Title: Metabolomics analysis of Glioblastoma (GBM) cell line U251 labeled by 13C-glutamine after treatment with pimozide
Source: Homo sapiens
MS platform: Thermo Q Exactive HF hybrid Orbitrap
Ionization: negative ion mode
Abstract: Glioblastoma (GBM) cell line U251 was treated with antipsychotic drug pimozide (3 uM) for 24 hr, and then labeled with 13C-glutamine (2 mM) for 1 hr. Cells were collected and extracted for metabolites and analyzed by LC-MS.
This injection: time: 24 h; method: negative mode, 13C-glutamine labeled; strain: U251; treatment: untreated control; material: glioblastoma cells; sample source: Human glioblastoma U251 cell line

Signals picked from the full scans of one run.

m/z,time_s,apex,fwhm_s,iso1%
435.893,1327,5.7e5,1,-
194.989,1327,5.4e5,1,-
166.926,1327,5.1e5,1,-
646.856,1327,5.0e5,1,-
475.886,1327,4.7e5,1,15
112.006,1327,4.7e5,1,-
231.945,1327,4.6e5,1,-
456.909,1327,4.1e5,1,-
388.921,1327,3.9e5,1,-
320.934,1327,3.7e5,1,-
724.873,1327,3.3e5,1,-
714.844,1327,3.1e5,1,-
524.895,1327,3.0e5,1,-
234.761,1327,2.5e5,1,-
592.883,1327,2.5e5,1,-
543.873,1327,2.5e5,1,-
332.921,1327,2.2e5,1,-
109.986,1327,2.1e5,1,-
113.981,1327,2.0e5,1,-
128.960,1327,2.0e5,1,-
400.909,1327,1.9e5,1,-
648.854,1327,1.9e5,1,-
407.899,1327,1.9e5,1,-
503.881,1327,1.8e5,1,-
252.947,1327,1.6e5,1,-
425.864,1327,1.6e5,1,-
144.894,1327,1.6e5,1,-
599.319,1327,1.5e5,1,-
668.841,1327,2.6e5,1,-
522.837,1327,2.5e5,1,-
468.898,1327,2.4e5,1,-
456.845,1327,2.3e5,1,-
614.868,1327,2.0e5,1,-
108.935,1327,1.7e5,1,-
313.934,1327,1.6e5,1,-
378.830,1327,1.5e5,1,-
464.878,1328,1.6e6,1,-
410.906,1328,1.2e6,1,-
386.862,1328,1.1e6,1,10
532.865,1328,9.2e5,1,-
466.875,1328,7.3e5,1,-
478.893,1328,4.9e5,1,-
412.901,1328,4.7e5,1,-
600.853,1328,4.7e5,1,-
534.861,1328,4.1e5,1,-
546.880,1328,3.9e5,1,-
454.849,1328,3.6e5,1,-
400.881,1328,3.2e5,1,-
245.947,1328,2.5e5,2,-
393.894,1328,2.4e5,1,-
480.889,1328,2.0e5,1,-
229.937,1328,1.7e5,2,-
524.832,1328,1.7e5,1,-
342.919,1328,8.3e5,1,-
318.874,1328,6.9e5,1,-
274.931,1328,6.7e5,1,-
187.942,1328,5.5e5,3,-
320.871,1328,5.0e5,1,-
257.918,1328,3.9e5,1,-
544.821,1328,3.3e5,1,-
325.905,1328,2.9e5,1,-
344.914,1328,2.9e5,1,-
332.895,1328,2.7e5,1,16
394.891,1328,2.6e5,1,-
546.816,1328,2.3e5,1,-
326.903,1328,2.2e5,1,-
558.837,1328,2.0e5,0,-
340.859,1328,1.4e6,1,12
143.924,1328,9.3e5,1,-
189.930,1328,9.1e5,2,-
206.944,1328,9.0e5,1,-
129.936,1328,8.6e5,1,-
148.939,1328,8.3e5,1,-
90.933,1328,6.1e5,1,-
408.846,1328,5.4e5,1,-
476.834,1328,5.3e5,1,-
344.850,1328,4.4e5,1,-
410.842,1328,4.4e5,1,-
478.830,1328,3.8e5,1,-
104.929,1328,3.7e5,1,-
354.874,1328,3.6e5,1,-
208.940,1328,3.5e5,1,-
150.934,1328,3.5e5,1,-
196.922,1328,3.3e5,1,-
362.875,1328,3.2e5,2,26
276.927,1328,2.7e5,1,-
174.926,1328,2.6e5,1,-
422.862,1328,2.6e5,1,-
356.870,1328,2.6e5,1,-
145.942,1328,2.5e5,2,-
158.978,1328,2.5e5,1,-
101.941,1328,2.3e5,1,-
100.926,1328,2.3e5,1,-
490.849,1328,2.1e5,1,-
89.926,1328,1.8e5,1,-
191.924,1328,1.7e5,1,-
492.845,1328,1.7e5,1,-
424.858,1328,1.7e5,1,-
419.855,1328,1.6e5,1,-
220.988,1328,1.5e5,1,-
154.974,1328,1.5e6,3,-
206.972,1328,1.4e6,2,5
163.897,1328,9.3e5,1,-
119.907,1328,7.9e5,1,-
174.956,1328,7.0e5,2,-
250.887,1328,4.4e5,2,-
252.883,1328,2.8e5,2,-
121.905,1328,2.6e5,1,-
145.918,1328,2.5e5,2,-
337.861,1328,2.0e5,1,-
323.872,1328,1.9e5,1,-
186.932,1328,1.5e5,2,-
184.896,1328,4.0e5,2,-
118.924,1328,3.8e5,1,13
330.830,1328,3.3e5,1,-
165.894,1328,3.0e5,1,-
230.955,1328,2.9e5,1,-
227.894,1328,2.4e5,1,-
108.899,1328,1.8e5,2,-
332.826,1328,3.3e5,1,-
170.833,1328,3.1e5,1,-
172.830,1328,2.3e5,1,-
256.955,1328,2.3e5,1,-
168.837,1328,2.0e5,1,-
338.859,1328,2.0e5,4,-
179.902,1328,1.6e5,2,-
136.895,1328,1.4e6,2,8
182.900,1328,6.6e5,2,-
153.868,1328,4.7e5,1,-
265.850,1328,4.3e5,1,5
140.887,1328,2.5e5,2,-
124.895,1328,1.6e5,2,-
169.834,1329,1.3e6,1,-
167.837,1329,9.5e5,1,-
171.831,1329,6.2e5,1,-
130.878,1329,3.1e5,2,-
155.866,1329,3.0e5,1,-
163.840,1329,1.8e5,2,-
161.842,1329,1.7e5,2,-
128.882,1329,3.2e5,2,-
174.867,1329,2.3e5,2,-
258.818,1329,2.1e5,3,-
253.827,1329,1.6e5,3,-
94.925,1329,6.7e5,2,-
256.821,1329,2.1e5,3,-
164.836,1329,1.4e6,3,-
259.815,1329,1.1e6,3,-
92.928,1329,1.0e6,2,-
221.903,1329,3.9e5,3,14
211.830,1329,3.5e5,8,-
166.835,1329,3.4e5,2,-
208.837,1329,2.9e5,8,-
86.008,1329,2.5e5,34,-
261.812,1329,2.0e5,3,-
163.847,1329,6.0e5,8,-
158.847,1329,2.9e5,3,-
68.014,1329,2.5e5,100,-
346.055,1329,1.8e5,7,-
193.815,1329,1.5e6,6,-
196.811,1329,5.3e5,6,-
198.808,1330,6.9e5,6,-
203.799,1330,2.6e5,6,-
136.910,1330,2.9e5,35,-
187.861,1331,1.5e5,1,-
203.844,1331,6.8e5,8,-
161.850,1331,6.7e5,8,-
165.844,1331,2.0e5,8,-
163.897,1332,6.6e5,3,-
173.926,1332,4.7e5,3,-
165.894,1332,2.3e5,3,-
153.868,1332,6.9e5,3,-
119.907,1332,5.8e5,3,-
129.936,1332,1.8e5,3,-
117.929,1332,1.3e6,4,-
155.866,1332,4.6e5,3,-
121.905,1332,2.1e5,3,-
134.895,1332,1.0e6,3,-
101.934,1332,8.6e5,3,4
145.924,1332,5.6e5,3,-
114.934,1332,5.4e5,4,-
98.939,1332,3.8e5,3,-
189.921,1332,3.0e5,3,-
119.924,1332,2.7e5,3,-
145.931,1332,2.0e5,3,-
97.931,1332,1.8e5,3,-
101.941,1332,3.8e5,3,-
142.929,1332,2.8e5,3,-
312.094,1332,1.6e5,19,-
137.898,1332,2.2e5,3,-
222.830,1334,2.7e5,5,-
129.867,1334,2.6e5,8,-
100.961,1334,2.3e5,4,-
123.878,1335,1.7e5,9,-
219.862,1335,3.4e5,5,-
224.827,1335,2.4e5,6,-
213.873,1335,2.4e5,5,-
187.873,1335,3.9e5,5,-
183.834,1335,5.3e5,6,-
267.847,1335,4.1e5,6,-
177.845,1335,3.5e5,9,-
